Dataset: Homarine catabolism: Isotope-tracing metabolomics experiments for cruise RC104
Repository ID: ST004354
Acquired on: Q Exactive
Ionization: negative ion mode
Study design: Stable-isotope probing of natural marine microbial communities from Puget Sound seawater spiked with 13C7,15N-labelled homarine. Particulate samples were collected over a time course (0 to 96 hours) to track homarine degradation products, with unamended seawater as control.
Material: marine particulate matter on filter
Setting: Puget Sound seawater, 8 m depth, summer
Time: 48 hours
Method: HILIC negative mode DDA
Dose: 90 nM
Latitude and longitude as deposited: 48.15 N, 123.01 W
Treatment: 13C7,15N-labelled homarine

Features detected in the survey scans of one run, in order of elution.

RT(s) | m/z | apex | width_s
969 | 192.9092 | 2.3e4 | 33
969 | 112.9980 | 1.3e4 | 22
970 | 176.9316 | 7.6e4 | 148
971 | 141.0003 | 6.6e4 | 7
971 | 211.2795 | 3.9e4 | 13
971 | 212.0173 | 3.3e4 | 45
971 | 61.0163 | 3.1e4 | 14
971 | 146.0542 | 1.6e4 | 28
971 | 225.0885 | 1.3e4 | 19
971 | 152.9824 | 1.3e4 | 24
972 | 121.0282 | 2.4e4 | 9
972 | 292.9134 | 2.1e4 | 54
972 | 211.9109 | 1.7e4 | 17
972 | 194.9050 | 1.3e4 | 8
974 | 61.0264 | 1.6e4 | 35
974 | 269.8993 | 1.5e4 | 19
975 | 61.0006 | 1.1e5 | 27
975 | 133.0314 | 3.2e4 | 10
975 | 268.8984 | 3.1e4 | 87
975 | 212.1228 | 1.6e4 | 58
976 | 130.0398 | 9.4e4 | 63
976 | 131.0351 | 8.1e4 | 31
976 | 187.0617 | 3.5e4 | 5
976 | 212.1322 | 3.4e4 | 8
976 | 69.0081 | 2.0e4 | 17
976 | 160.0618 | 1.9e4 | 22
976 | 188.0568 | 1.7e4 | 9
976 | 137.0457 | 1.6e4 | 39
978 | 121.0281 | 2.3e4 | 10
978 | 146.0963 | 1.8e4 | 28
978 | 236.9200 | 1.4e4 | 18
979 | 141.0002 | 6.7e4 | 41
979 | 96.9761 | 3.7e4 | 21
979 | 61.0017 | 1.8e4 | 25
979 | 158.9335 | 1.7e4 | 88
979 | 61.0031 | 1.6e4 | 24
981 | 131.0350 | 6.2e4 | 10
982 | 61.1150 | 8.1e4 | 7
982 | 96.9104 | 2.2e4 | 19
984 | 61.0166 | 6.1e4 | 14
984 | 252.9207 | 4.3e4 | 113
984 | 212.0265 | 1.3e4 | 9
986 | 99.9244 | 3.4e4 | 67
986 | 253.9215 | 2.0e4 | 64
986 | 105.9346 | 1.5e4 | 55
986 | 200.0933 | 1.4e4 | 22
988 | 308.8910 | 2.1e4 | 15
989 | 214.0807 | 1.2e5 | 7
989 | 212.1324 | 3.1e4 | 7
990 | 61.0170 | 3.9e4 | 17
990 | 284.2672 | 1.6e4 | 21
994 | 61.0007 | 1.1e5 | 13
994 | 61.1150 | 9.5e4 | 16
994 | 131.0351 | 6.8e4 | 7
994 | 95.9788 | 5.1e4 | 429
994 | 211.2789 | 5.1e4 | 16
994 | 212.8740 | 4.8e4 | 17
994 | 165.0183 | 2.2e4 | 42
994 | 142.0399 | 1.6e4 | 25
994 | 158.0714 | 1.5e4 | 6
995 | 116.0191 | 1.5e4 | 66
995 | 210.0777 | 1.4e4 | 17
996 | 209.0086 | 4.3e4 | 32
996 | 135.0552 | 2.5e4 | 9
996 | 94.9556 | 1.5e4 | 13
998 | 131.0351 | 8.7e4 | 16
998 | 234.9225 | 4.1e4 | 95
998 | 157.1223 | 3.4e4 | 116
998 | 254.9182 | 1.9e4 | 73
999 | 131.0814 | 2.0e4 | 17
1001 | 61.0005 | 1.1e5 | 9
1002 | 212.1228 | 1.7e4 | 70
1003 | 125.8984 | 1.6e4 | 65
1004 | 145.0508 | 1.2e5 | 18
1008 | 61.0166 | 4.9e4 | 7
1008 | 230.9668 | 2.0e4 | 31
1008 | 117.0908 | 1.8e4 | 25
1008 | 178.9292 | 1.4e4 | 32
1010 | 61.0007 | 1.0e5 | 18
1010 | 134.9596 | 1.9e4 | 20
1010 | 212.2362 | 1.7e4 | 9
1011 | 121.0282 | 3.9e4 | 25
1011 | 117.9274 | 2.8e4 | 36
1012 | 155.9993 | 1.9e4 | 32
1012 | 270.0655 | 1.4e4 | 17
1017 | 144.0555 | 5.7e4 | 31
1017 | 134.8934 | 2.9e4 | 37
1017 | 156.0556 | 2.6e4 | 32
1017 | 61.0364 | 1.8e4 | 17
1017 | 169.0509 | 1.4e4 | 13
1018 | 211.2795 | 3.3e4 | 16
1018 | 121.0282 | 3.0e4 | 35
1020 | 99.9244 | 5.9e4 | 39
1020 | 143.9145 | 5.5e4 | 37
1020 | 61.1154 | 1.8e4 | 10
1020 | 106.0478 | 1.3e4 | 27
1021 | 142.0399 | 1.6e4 | 33
1021 | 157.0103 | 1.4e4 | 32
1021 | 314.8807 | 1.4e4 | 25
1022 | 90.0084 | 6.9e4 | 18
1022 | 141.0002 | 6.4e4 | 28
1022 | 61.0166 | 5.8e4 | 12
1022 | 212.0167 | 3.8e4 | 53
1022 | 160.0618 | 3.6e4 | 8
1022 | 216.0883 | 3.0e4 | 22
1022 | 98.0346 | 2.6e4 | 32
1022 | 135.0664 | 2.6e4 | 15
1022 | 115.0136 | 2.3e4 | 32
1022 | 122.0711 | 2.0e4 | 23
1022 | 225.0886 | 2.0e4 | 31
1022 | 204.9313 | 1.6e4 | 12
1022 | 115.0289 | 1.6e4 | 28
1022 | 123.0300 | 1.5e4 | 31
1022 | 79.0288 | 1.4e4 | 29
1024 | 95.0237 | 1.1e5 | 26
1024 | 157.0509 | 9.0e4 | 31
1024 | 175.0616 | 8.0e4 | 32
1024 | 137.0345 | 5.4e4 | 27
1024 | 113.0343 | 5.2e4 | 18
1024 | 74.0234 | 4.8e4 | 132
1024 | 134.0711 | 4.5e4 | 36
1024 | 146.0348 | 3.6e4 | 26
1024 | 138.0297 | 3.5e4 | 17
1024 | 140.0453 | 3.4e4 | 26
1024 | 96.9104 | 3.3e4 | 35
1024 | 76.0027 | 2.8e4 | 34
1024 | 165.0771 | 2.7e4 | 31
1024 | 151.0614 | 2.2e4 | 18
1024 | 116.0340 | 1.8e4 | 60
1024 | 154.0611 | 1.8e4 | 31
1024 | 162.0774 | 1.6e4 | 28
1025 | 171.0666 | 1.0e5 | 23
1025 | 124.0504 | 1.0e5 | 25
1025 | 162.0662 | 7.0e4 | 31
1025 | 114.0184 | 4.2e4 | 18
1025 | 110.0428 | 3.9e4 | 26
1025 | 166.0612 | 3.3e4 | 26
1025 | 76.9867 | 2.7e4 | 23
1025 | 110.0234 | 2.2e4 | 17
1025 | 188.0569 | 1.9e4 | 41
1025 | 149.0345 | 1.9e4 | 14
1025 | 211.9116 | 1.8e4 | 44
1025 | 137.0457 | 1.7e4 | 16
1025 | 194.9050 | 1.6e4 | 22
1025 | 141.0658 | 1.5e4 | 62
1026 | 118.0398 | 1.2e5 | 29
1026 | 147.0665 | 6.7e4 | 27
1026 | 177.0772 | 4.8e4 | 32
1026 | 152.0454 | 4.5e4 | 18
1026 | 135.0552 | 3.9e4 | 23
1026 | 173.0459 | 3.9e4 | 26
1026 | 89.0131 | 3.2e4 | 31
1026 | 120.0190 | 3.0e4 | 33
1026 | 119.0602 | 2.4e4 | 29
1026 | 178.0613 | 2.4e4 | 33
1026 | 164.0819 | 2.1e4 | 17
1026 | 200.0568 | 1.8e4 | 31
1026 | 200.0933 | 1.7e4 | 56
1026 | 153.0658 | 1.3e4 | 19
1028 | 94.9124 | 3.7e4 | 27
1028 | 117.0193 | 2.3e4 | 18
1028 | 117.0445 | 1.7e4 | 36
1028 | 119.0349 | 1.5e4 | 10
1029 | 116.0241 | 4.5e4 | 23
1029 | 146.0712 | 4.2e4 | 30
1029 | 198.0778 | 3.5e4 | 28
1029 | 150.0298 | 2.6e4 | 27
1029 | 185.0824 | 2.6e4 | 25
1029 | 108.0383 | 2.4e4 | 35
1029 | 276.8796 | 1.7e4 | 21
1029 | 121.0588 | 1.6e4 | 20
1029 | 61.0037 | 1.5e4 | 13
1030 | 61.1149 | 5.9e4 | 8
1030 | 186.0776 | 5.7e4 | 23
1030 | 61.0167 | 4.2e4 | 20
1030 | 94.0033 | 3.4e4 | 16
1030 | 69.0081 | 3.3e4 | 28
1030 | 201.0773 | 2.7e4 | 30
1030 | 191.0566 | 2.6e4 | 22
1030 | 174.0663 | 2.6e4 | 26
1030 | 190.9178 | 2.0e4 | 60
1030 | 203.0930 | 2.0e4 | 29
1030 | 215.0819 | 1.9e4 | 13
1030 | 229.0838 | 1.6e4 | 21
1030 | 243.0995 | 1.4e4 | 33
1030 | 155.0451 | 1.4e4 | 14
1031 | 104.0241 | 2.6e4 | 30
1031 | 212.0253 | 1.9e4 | 76
1031 | 94.9556 | 1.4e4 | 16
1033 | 97.0394 | 7.8e4 | 37
1033 | 66.0084 | 6.9e4 | 18
1033 | 65.9972 | 6.3e4 | 18
1033 | 111.0187 | 6.0e4 | 18
1033 | 187.0616 | 4.7e4 | 39
1033 | 108.0554 | 4.5e4 | 31
1033 | 96.0077 | 4.0e4 | 37
1033 | 173.0823 | 3.6e4 | 27
1033 | 174.0775 | 2.4e4 | 16
1033 | 191.0931 | 2.3e4 | 36
1033 | 132.0191 | 2.1e4 | 32
